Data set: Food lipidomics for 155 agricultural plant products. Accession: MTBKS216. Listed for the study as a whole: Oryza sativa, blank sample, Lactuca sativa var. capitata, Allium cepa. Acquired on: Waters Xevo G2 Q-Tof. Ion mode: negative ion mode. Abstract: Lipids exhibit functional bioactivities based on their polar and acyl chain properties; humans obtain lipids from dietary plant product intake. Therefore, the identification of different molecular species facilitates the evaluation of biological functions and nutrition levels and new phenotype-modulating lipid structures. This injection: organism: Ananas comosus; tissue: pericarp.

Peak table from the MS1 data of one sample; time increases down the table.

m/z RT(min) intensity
134.036 7.06 2.6e2
255.823 7.06 2.5e2
1028.752 7.07 2.8e2
701.503 7.07 2.4e2
1037.787 7.08 6.8e2
1035.807 7.08 5.2e2
916.746 7.08 2.5e2
1449.944 7.08 4.4e2
182.834 7.08 2.3e2
670.449 7.09 3.7e2
870.690 7.09 2.1e2
197.808 7.09 7.5e2
121.039 7.09 5.4e2
696.470 7.10 6.0e2
1038.798 7.10 4.8e2
1036.809 7.10 4.8e2
905.722 7.10 3.9e2
130.043 7.10 3.0e2
123.056 7.10 2.6e2
115.000 7.10 7.9e2
159.976 7.10 3.4e2
344.182 7.10 2.3e2
161.895 7.10 2.1e2
871.624 7.12 5.0e2
915.729 7.12 4.3e2
187.940 7.12 3.5e2
916.719 7.12 3.2e2
794.627 7.13 6.0e2
1448.941 7.13 4.9e2
101.933 7.13 3.4e2
674.483 7.13 3.0e2
199.806 7.14 5.9e2
794.614 7.14 5.3e2
700.501 7.14 4.8e2
219.849 7.14 4.7e2
106.040 7.14 2.9e2
493.497 7.14 2.5e2
734.466 7.14 2.2e2
121.038 7.14 2.7e2
693.446 7.14 2.5e2
221.844 7.14 2.4e2
1035.821 7.15 3.5e2
1448.955 7.15 2.5e2
142.883 7.15 5.0e2
698.481 7.15 4.3e2
696.468 7.15 3.7e2
672.479 7.16 6.4e2
680.563 7.16 2.5e2
1063.802 7.16 6.9e2
144.882 7.16 5.2e2
785.594 7.16 4.1e2
674.496 7.17 3.8e2
599.535 7.18 3.0e2
670.464 7.18 5.1e2
1423.955 7.18 3.5e2
1157.828 7.18 2.2e2
221.840 7.18 2.6e2
319.234 7.18 2.2e2
299.200 7.19 7.5e2
136.054 7.19 2.3e2
199.804 7.19 3.5e2
1062.816 7.20 4.0e2
983.786 7.20 2.9e2
191.020 7.20 2.9e2
696.458 7.20 4.6e2
299.206 7.21 6.1e2
1449.975 7.21 6.7e2
674.483 7.21 6.7e2
133.017 7.21 5.4e2
322.718 7.21 5.1e2
649.607 7.21 5.0e2
144.884 7.21 3.8e2
115.004 7.21 2.7e2
133.012 7.21 8.0e2
1061.821 7.21 4.7e2
1448.965 7.21 2.9e2
111.008 7.22 2.8e2
106.041 7.22 2.1e2
1449.997 7.23 7.0e2
121.044 7.23 2.1e2
191.025 7.23 2.1e2
670.451 7.23 4.3e2
696.471 7.23 3.5e2
148.051 7.23 2.3e2
758.472 7.23 2.2e2
320.718 7.23 5.4e2
1450.971 7.24 6.3e2
819.599 7.24 4.5e2
142.881 7.24 3.7e2
199.806 7.24 3.6e2
698.484 7.24 3.1e2
1424.982 7.24 3.1e2
757.463 7.24 2.3e2
669.453 7.24 7.5e2
134.895 7.24 2.8e2
430.630 7.25 2.8e2
106.039 7.25 2.7e2
1451.995 7.26 2.4e2
119.028 7.26 2.0e2
701.497 7.26 4.5e2
